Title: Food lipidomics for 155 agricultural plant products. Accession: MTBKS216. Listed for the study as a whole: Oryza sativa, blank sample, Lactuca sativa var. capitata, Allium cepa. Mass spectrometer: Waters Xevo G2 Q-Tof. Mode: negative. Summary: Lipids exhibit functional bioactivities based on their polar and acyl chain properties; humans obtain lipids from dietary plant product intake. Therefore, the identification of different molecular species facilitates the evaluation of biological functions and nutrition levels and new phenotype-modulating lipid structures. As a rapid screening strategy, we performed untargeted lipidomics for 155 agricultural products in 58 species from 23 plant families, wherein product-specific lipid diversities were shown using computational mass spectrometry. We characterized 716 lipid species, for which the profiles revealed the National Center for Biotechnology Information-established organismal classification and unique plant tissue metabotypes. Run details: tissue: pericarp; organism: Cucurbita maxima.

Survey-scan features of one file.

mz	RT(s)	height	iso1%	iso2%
128.0354	513	2.4e2	-	-
174.9549	513	1.9e2	-	-
322.7187	513	4.0e2	-	-
673.4872	513	2.5e2	-	-
759.4455	513	2.4e2	-	-
137.0369	513	2.2e2	-	-
134.0386	513	1.9e2	-	-
114.0212	514	2.2e2	-	-
694.4559	514	6.5e2	-	-
754.4246	514	4.3e2	75	-
816.6924	514	3.1e2	-	-
698.4850	514	2.5e2	-	-
696.4595	514	2.4e2	-	-
187.9419	515	4.2e2	-	-
142.8821	515	5.5e2	-	-
197.8085	515	7.0e2	-	-
137.0304	515	4.0e2	-	-
318.7176	515	2.0e2	-	-
729.4162	515	2.7e2	-	-
324.7133	515	2.3e2	-	-
485.2873	515	2.2e2	-	-
134.0355	516	4.1e2	-	-
756.4403	516	3.2e2	-	-
727.4126	516	2.8e2	-	-
767.4181	516	3.3e2	-	-
148.0554	516	2.0e2	-	-
694.4564	517	7.1e2	-	-
182.8346	517	2.7e2	-	-
729.4255	517	3.0e2	-	-
136.0552	518	2.8e2	-	-
107.0279	518	4.8e2	-	-
811.3768	518	3.1e2	-	-
951.5095	518	2.5e2	72	-
322.7143	518	3.5e2	-	-
937.5223	518	2.8e2	-	-
124.0565	518	2.8e2	-	-
160.8448	518	1.8e2	-	-
144.8832	519	6.4e2	-	-
162.8379	519	4.0e2	-	-
197.8117	519	7.4e2	-	-
430.6261	519	3.2e2	-	-
673.4770	519	2.8e2	-	-
755.4456	519	2.0e2	-	-
697.4788	520	6.0e2	-	-
219.8428	520	3.1e2	-	-
696.4629	520	3.6e2	-	-
692.4437	521	7.4e2	-	-
106.0416	521	5.7e2	-	-
850.3563	521	3.0e2	-	-
123.0579	521	2.1e2	-	-
672.4652	521	5.2e2	-	-
727.4165	521	2.3e2	-	-
324.7129	521	1.9e2	-	-
694.4532	521	3.4e2	-	-
169.8768	521	3.3e2	-	-
789.3973	522	3.5e2	-	-
937.5307	522	2.1e2	-	-
793.4354	522	2.6e2	-	-
754.4306	522	3.5e2	-	-
160.8422	522	3.3e2	-	-
732.4486	523	2.8e2	-	-
134.0352	523	2.8e2	-	-
255.8277	523	2.2e2	-	-
695.4737	523	7.1e2	-	-
199.8054	523	4.5e2	-	-
699.4911	523	2.1e2	-	-
139.0575	523	2.0e2	-	-
195.8117	523	7.5e2	-	-
729.4204	523	2.0e2	-	-
939.5355	524	2.3e2	-	-
144.8812	524	3.8e2	-	-
124.0535	524	3.1e2	-	-
195.8147	525	7.1e2	-	-
146.9657	525	2.3e2	-	-
113.0010	525	2.2e2	-	-
698.4899	525	2.1e2	-	-
937.5266	525	3.4e2	-	-
216.9117	525	2.5e2	-	-
142.8828	525	3.4e2	-	-
157.9327	525	2.7e2	-	-
789.3939	526	4.9e2	-	-
219.8414	526	3.9e2	-	-
136.0507	526	1.9e2	-	-
672.4763	526	3.8e2	-	-
100.9307	526	2.5e2	-	-
324.7120	526	2.2e2	-	-
322.7170	527	4.7e2	-	-
320.7185	527	3.7e2	-	-
138.0199	527	2.0e2	-	-
219.8473	527	6.8e2	-	-
754.4327	527	2.9e2	-	-
672.4710	528	5.4e2	69	-
195.8106	528	5.1e2	-	-
754.4327	528	2.9e2	-	-
123.0573	529	2.0e2	-	-
180.8607	529	2.2e2	-	-
139.0055	530	2.7e2	-	-
182.8431	530	2.0e2	-	-
696.4618	530	3.8e2	-	-
187.9438	530	5.2e2	-	-
756.4419	530	2.5e2	-	-
160.8414	531	3.0e2	-	-
127.0514	531	3.7e2	-	-
148.0521	531	2.1e2	-	-
755.4364	531	4.9e2	-	-
695.4560	532	5.0e2	-	-
767.4079	532	3.7e2	-	-
732.4424	532	2.5e2	-	-
142.8851	532	4.5e2	-	-
123.0555	532	3.6e2	-	-
182.8376	532	2.6e2	-	-
144.8837	532	4.3e2	-	-
136.0511	532	3.8e2	-	-
124.0503	533	4.9e2	-	-
789.3940	533	2.8e2	-	-
767.4246	533	3.3e2	-	-
322.7204	533	3.1e2	-	-
136.0552	533	2.8e2	-	-
732.4350	533	2.8e2	-	-
187.9392	533	2.2e2	-	-
138.0159	533	1.9e2	-	-
758.4564	534	3.0e2	-	-
698.4874	534	2.1e2	-	-
106.0411	534	2.4e2	-	-
755.4213	534	3.5e2	-	-
320.7128	534	3.2e2	-	-
734.4714	534	2.2e2	-	-
692.4426	534	4.1e2	-	-
113.0019	534	2.4e2	-	-
694.4541	535	5.6e2	-	-
699.4973	535	2.6e2	-	-
110.0384	535	3.6e2	-	-
672.4680	536	5.1e2	-	-
696.4723	536	3.6e2	-	-
737.4314	536	2.3e2	-	-
754.4312	536	7.3e2	-	-
169.8770	536	2.0e2	-	-
767.4212	536	3.6e2	-	-
694.4566	537	5.1e2	-	-
320.7118	537	4.0e2	-	-
814.3987	537	2.4e2	-	-
100.9376	537	1.9e2	-	-
221.8451	537	2.4e2	-	-
130.0430	538	3.1e2	-	-
789.4091	538	2.0e2	-	-
727.4128	538	2.1e2	-	-
127.0529	538	2.0e2	-	-
692.4339	538	4.5e2	-	-
106.0460	538	2.8e2	-	-
769.4369	538	2.0e2	-	-
695.4684	539	5.7e2	-	-
226.8986	539	2.9e2	-	-
162.8419	539	1.9e2	-	-
755.4152	539	2.2e2	-	-
120.0577	539	2.2e2	-	-
694.4609	540	4.0e2	-	-
182.8373	540	3.9e2	-	-
737.4322	540	2.3e2	-	-
694.4491	540	3.4e2	-	-
698.4804	540	3.2e2	-	-
187.9461	540	3.2e2	-	-
322.7196	540	3.8e2	-	-
139.0049	540	3.1e2	-	-
697.4677	541	6.8e2	-	-
485.2862	541	2.0e2	-	-
219.8430	541	2.8e2	-	-
127.0519	541	1.9e2	-	-
106.0427	541	1.9e2	-	-
195.8138	541	6.5e2	-	-
158.9784	541	4.0e2	-	-
125.0361	541	2.2e2	-	-
160.8421	542	2.4e2	-	-
231.9288	542	2.0e2	-	-
733.4409	542	1.9e2	-	-
144.8834	542	4.9e2	-	-
320.7220	542	3.8e2	-	-
187.9428	542	3.7e2	-	-
130.0453	542	2.8e2	-	-
137.0388	542	2.1e2	-	-
739.4638	543	3.8e2	-	-
199.8104	543	3.5e2	-	-
157.9352	543	2.8e2	-	-
938.5372	543	2.4e2	-	-
737.4427	543	3.4e2	-	-
754.4411	544	2.1e2	-	-
123.0564	544	4.7e2	-	-
142.8866	544	2.3e2	-	-
727.4230	544	3.8e2	-	-
755.4231	544	2.8e2	-	-
767.4261	544	3.3e2	-	-
672.4634	545	6.5e2	-	-
127.0523	545	2.2e2	-	-
698.4955	545	2.4e2	-	-
320.7153	546	6.5e2	-	-
106.0403	546	2.0e2	-	-
219.8463	546	2.5e2	-	-
698.4836	547	3.6e2	-	-
769.4278	547	3.2e2	-	-
692.4513	547	3.1e2	-	-
124.0491	547	2.6e2	-	-
